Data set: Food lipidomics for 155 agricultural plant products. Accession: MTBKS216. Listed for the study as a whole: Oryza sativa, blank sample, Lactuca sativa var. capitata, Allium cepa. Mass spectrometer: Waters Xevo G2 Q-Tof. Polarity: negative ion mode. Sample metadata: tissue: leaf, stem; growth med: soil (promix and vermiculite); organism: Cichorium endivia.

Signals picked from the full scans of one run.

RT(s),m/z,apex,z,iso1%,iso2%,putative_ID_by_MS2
331,879.638,2.2e3,1,64,-,
331,489.431,1.4e3,-,-,-,
333,1051.511,2.0e3,1,98,68,
333,987.557,1.1e3,-,-,-,
333,979.547,1.0e3,-,-,-,
333,1005.530,9.5e2,1,70,43,
333,937.533,7.0e4,1,77,43,
333,954.526,3.3e3,1,68,43,
333,990.505,8.4e2,1,73,-,
334,955.517,2.4e3,1,61,17,
334,975.562,2.1e3,-,-,-,
334,976.551,2.1e3,1,88,34,
334,927.506,1.7e3,1,51,56,
334,951.538,1.5e3,1,87,-,
335,988.554,9.2e2,-,-,-,
336,872.682,8.5e2,1,46,-,
337,894.645,9.4e2,-,-,-,
337,701.601,7.8e2,-,-,-,
338,561.489,5.2e3,1,30,-,
338,684.615,2.4e3,1,51,10,
340,881.649,9.0e3,1,56,24,
340,696.611,3.5e3,-,-,-,
340,1053.731,9.7e2,-,-,-,
341,726.624,5.1e4,1,50,12,C43H84NO7-
341,680.619,2.9e4,1,46,13,C42H83NO5 [M-H]-
341,743.614,1.1e4,1,44,-,
341,716.596,1.0e4,1,47,48,C42H83NO5 [M+Cl]-
341,840.601,4.9e3,1,63,29,
341,764.651,3.2e3,-,-,-,
341,765.646,3.0e3,-,-,-,
341,778.587,2.8e3,1,43,-,
341,740.642,1.4e3,-,-,-,
341,1400.217,8.4e2,-,-,-,
343,559.473,1.2e4,1,43,-,C36H63O4-
343,797.607,3.2e3,-,-,-,
345,423.421,1.9e4,1,28,-,
345,916.709,6.2e3,1,58,-,
345,909.686,1.0e3,-,-,-,
345,1296.130,7.9e2,-,-,-,
347,906.684,3.4e3,1,41,-,
347,824.616,1.6e3,-,-,-,
347,587.504,1.5e3,1,53,-,
347,503.448,1.2e3,-,-,-,
347,869.650,3.2e3,1,76,-,
347,1073.738,1.7e3,1,58,27,
347,933.702,1.7e3,-,-,-,
348,812.619,1.2e3,-,-,-,
348,813.624,1.0e3,-,-,-,
349,495.479,1.5e3,-,-,-,
349,871.632,1.7e3,-,-,-,
349,883.666,1.6e3,1,26,-,
349,1069.714,7.6e2,1,73,-,
350,881.653,7.6e3,-,-,-,
351,1079.741,3.9e3,1,74,31,
351,843.624,1.3e3,1,44,10,
351,898.699,9.3e2,-,-,-,
351,857.651,4.1e3,1,54,19,
351,698.634,1.4e3,1,54,-,
352,682.636,3.8e3,1,45,15,
352,718.614,3.6e3,1,41,59,
352,895.667,3.5e3,-,-,-,
352,800.608,9.1e2,-,-,-,
353,728.640,7.7e3,1,44,-,C43H86NO7-
353,745.631,3.0e3,1,47,-,
353,519.513,1.2e3,1,46,-,
353,900.714,8.6e2,1,86,-,
353,563.506,3.8e3,1,40,-,
353,780.603,1.3e3,1,63,-,
354,896.669,2.2e3,1,35,-,
354,547.474,1.4e3,-,-,-,
354,564.506,1.4e3,-,-,-,
354,885.649,8.4e2,-,-,-,
355,710.631,2.6e4,1,49,12,C43H84NO6-
355,748.655,1.0e3,-,-,-,
355,740.641,4.1e3,1,57,-,
355,762.597,1.6e3,1,51,-,
356,664.628,3.1e3,1,51,11,
356,694.636,2.3e3,1,49,-,
356,749.649,9.8e2,-,-,-,
357,883.668,1.6e4,1,67,24,
357,727.621,8.4e3,1,64,14,
357,700.603,7.1e3,1,55,46,
357,730.615,4.0e3,1,48,50,
357,757.632,3.6e3,-,-,-,
357,824.610,2.9e3,1,49,-,
357,854.616,1.0e3,-,-,-,
358,178.842,2.8e3,-,-,-,
358,176.843,1.8e3,-,-,-,
358,180.840,1.5e3,-,-,-,
358,874.642,1.5e3,1,78,-,
358,1027.744,1.4e3,1,52,-,
358,900.653,8.3e2,1,57,-,
360,587.506,5.4e3,1,54,20,
360,514.498,3.5e3,1,44,7,
360,845.655,2.5e3,1,54,-,
360,909.684,1.7e3,1,49,39,
361,826.637,8.1e3,1,48,11,PE 42:2; C47H90NO8P [M-H]-
361,514.502,3.6e3,1,43,7,
361,1035.936,1.0e3,-,-,-,
361,437.437,8.7e2,-,-,-,
362,517.464,9.0e4,1,41,7,C34H61O3-
362,857.655,5.1e3,1,57,17,
362,765.614,8.9e2,-,-,-,
366,869.563,1.1e4,1,67,27,
366,1081.764,8.9e2,1,70,-,
366,712.647,4.1e3,1,49,-,
366,729.639,1.0e3,-,-,-,
367,702.614,8.9e2,1,58,53,
369,871.665,3.8e3,1,54,25,
369,764.617,1.6e3,1,58,35,
370,859.671,1.2e4,1,52,21,
370,754.659,1.0e4,1,55,-,C45H88NO7-
370,505.462,1.6e3,-,-,-,
370,1003.753,1.3e3,1,71,-,
370,849.640,1.1e3,1,50,56,
370,725.650,9.7e2,1,26,-,
371,708.655,6.0e3,1,36,15,
371,744.631,5.1e3,1,53,40,
371,771.650,3.5e3,1,52,13,
371,724.645,2.2e3,1,36,12,
371,806.628,1.6e3,-,-,-,
371,792.693,7.8e2,-,-,-,
372,868.635,1.4e3,1,82,64,
372,761.593,8.0e2,-,-,-,
373,1029.763,2.7e3,1,69,27,
373,747.629,7.7e2,-,-,-,
374,587.508,3.0e3,1,39,-,
374,934.714,2.1e3,1,63,54,
374,996.709,8.4e2,-,-,-,
374,944.743,4.0e3,1,65,24,
374,886.694,1.4e3,-,-,-,
374,899.735,1.2e3,-,-,-,
375,961.734,1.1e3,1,71,-,
376,885.684,4.8e3,1,71,21,
376,840.651,9.7e2,-,-,-,
377,869.560,2.5e3,1,62,-,
379,451.452,2.3e4,1,31,6,
379,531.479,1.4e4,1,32,7,C35H63O3-
380,870.617,1.2e3,-,-,-,
380,176.841,8.7e2,-,-,-,
381,747.650,9.2e2,1,53,-,
381,710.672,9.2e2,-,-,-,
382,756.669,1.4e3,-,-,-,
382,695.463,1.2e3,-,-,-,
383,911.698,8.0e2,1,64,-,
383,695.472,1.3e3,-,-,-,
383,671.464,1.2e3,-,-,-,
385,1005.763,8.1e3,1,64,28,
385,738.663,4.5e3,-,-,-,
385,728.632,1.4e3,-,-,-,
386,755.653,1.3e3,-,-,-,
386,739.668,2.4e3,1,27,-,
388,1032.781,2.1e3,1,39,18,
389,1031.777,3.2e3,-,-,-,
390,180.839,1.1e3,-,-,-,
390,854.668,1.3e3,1,60,-,
391,693.452,8.4e2,-,-,-,
392,899.697,8.8e2,-,-,-,
393,176.845,1.3e3,-,-,-,
393,608.494,4.9e3,1,53,-,
393,581.475,1.5e3,1,47,27,
393,176.843,1.3e3,-,-,-,
394,545.498,1.1e5,1,42,10,C36H65O3-
394,705.483,1.5e3,1,44,-,
394,706.484,8.7e2,1,69,-,
395,1092.003,4.3e3,1,79,38,
396,740.677,9.6e2,-,-,-,
396,542.534,7.6e2,-,-,-,
397,887.704,1.1e3,-,-,-,
399,752.681,7.6e2,-,-,-,
400,799.683,2.0e3,1,43,-,
400,772.665,2.0e3,1,63,52,
400,782.694,3.1e3,-,-,-,
400,736.688,1.4e3,1,56,-,
401,773.662,9.6e2,-,-,-,
402,962.753,7.7e2,-,-,-,
402,1007.782,1.6e3,1,62,-,
403,534.501,1.3e3,-,-,-,
403,695.467,1.1e3,-,-,-,
403,533.497,3.1e3,-,-,-,
403,1443.949,7.9e2,-,-,-,
404,180.839,9.8e2,-,-,-,
404,158.976,9.0e2,-,-,-,
404,671.469,1.2e3,1,44,-,
408,109.041,8.1e2,-,-,-,
408,1033.801,1.8e3,1,56,-,
408,1443.935,1.0e3,-,-,-,
409,559.514,2.0e3,1,34,-,
409,100.934,1.1e3,-,-,-,
409,1443.961,1.1e3,-,-,-,
410,545.500,1.3e3,-,-,-,
411,479.486,8.1e3,1,35,5,
413,862.623,8.1e3,1,59,24,
414,766.698,1.3e3,1,66,-,
414,545.493,9.3e2,-,-,-,
416,1446.955,1.2e3,-,-,-,
416,671.468,1.3e3,-,-,-,
417,1445.953,1.0e3,-,-,-,
419,1445.952,1.1e3,-,-,-,
421,793.623,7.7e2,-,-,-,
